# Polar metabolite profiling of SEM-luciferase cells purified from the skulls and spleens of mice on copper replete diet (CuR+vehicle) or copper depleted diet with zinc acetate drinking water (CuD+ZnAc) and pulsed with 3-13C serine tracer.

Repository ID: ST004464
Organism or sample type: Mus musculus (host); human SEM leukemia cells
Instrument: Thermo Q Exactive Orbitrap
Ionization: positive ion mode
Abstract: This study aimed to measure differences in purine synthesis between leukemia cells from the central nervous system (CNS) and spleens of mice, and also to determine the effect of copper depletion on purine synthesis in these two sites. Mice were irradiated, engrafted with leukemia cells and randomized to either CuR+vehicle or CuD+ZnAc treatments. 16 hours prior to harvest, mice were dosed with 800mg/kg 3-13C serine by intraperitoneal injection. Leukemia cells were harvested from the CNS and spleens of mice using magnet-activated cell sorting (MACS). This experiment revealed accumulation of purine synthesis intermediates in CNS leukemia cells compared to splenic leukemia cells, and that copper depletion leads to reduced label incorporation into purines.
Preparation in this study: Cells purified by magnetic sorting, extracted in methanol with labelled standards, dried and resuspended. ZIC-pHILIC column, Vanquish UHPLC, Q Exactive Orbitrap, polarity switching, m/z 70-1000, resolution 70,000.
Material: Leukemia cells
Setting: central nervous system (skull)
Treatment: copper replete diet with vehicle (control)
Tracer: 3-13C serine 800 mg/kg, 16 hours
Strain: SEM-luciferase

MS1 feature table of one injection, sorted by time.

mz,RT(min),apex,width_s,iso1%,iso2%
367.075,7.32,6.4e5,29,-,-
366.097,7.32,6.2e5,14,-,-
227.099,7.32,5.6e5,23,-,-
194.117,7.32,4.2e5,69,-,-
174.087,7.32,4.2e5,20,-,-
259.043,7.32,4.2e5,26,-,-
190.107,7.32,3.5e5,22,-,-
177.086,7.32,3.2e5,16,-,-
256.088,7.32,3.2e5,14,-,-
143.117,7.32,2.3e5,18,-,-
260.069,7.32,1.7e5,9,-,-
254.063,7.33,1.6e6,14,-,-
401.192,7.33,1.4e6,17,28,-
217.079,7.33,1.1e6,14,-,-
189.086,7.33,9.6e5,18,-,-
278.125,7.33,5.5e5,13,-,-
396.373,7.33,5.2e5,22,-,-
117.113,7.33,4.7e5,16,-,-
116.074,7.33,4.1e5,10,-,-
227.180,7.33,3.2e5,40,-,-
790.591,7.33,3.2e5,72,-,-
259.085,7.33,2.6e5,6,-,-
205.116,7.33,2.4e5,8,-,-
429.264,7.33,2.4e5,24,-,-
250.045,7.33,2.1e5,6,-,-
322.093,7.35,1.2e6,10,-,-
244.185,7.35,1.2e6,79,16,-
73.076,7.35,7.7e5,16,-,-
234.072,7.35,6.7e5,26,-,-
112.086,7.35,6.5e5,13,-,-
715.992,7.35,4.9e5,14,-,-
237.103,7.35,4.8e5,9,-,-
173.091,7.35,4.8e5,19,-,-
149.100,7.35,3.6e5,23,-,-
116.074,7.35,3.4e5,21,-,-
227.209,7.35,3.3e5,78,-,-
137.065,7.35,3.0e5,18,-,-
301.041,7.35,2.8e5,9,-,-
198.184,7.35,2.7e5,76,-,-
282.109,7.35,2.3e5,7,-,-
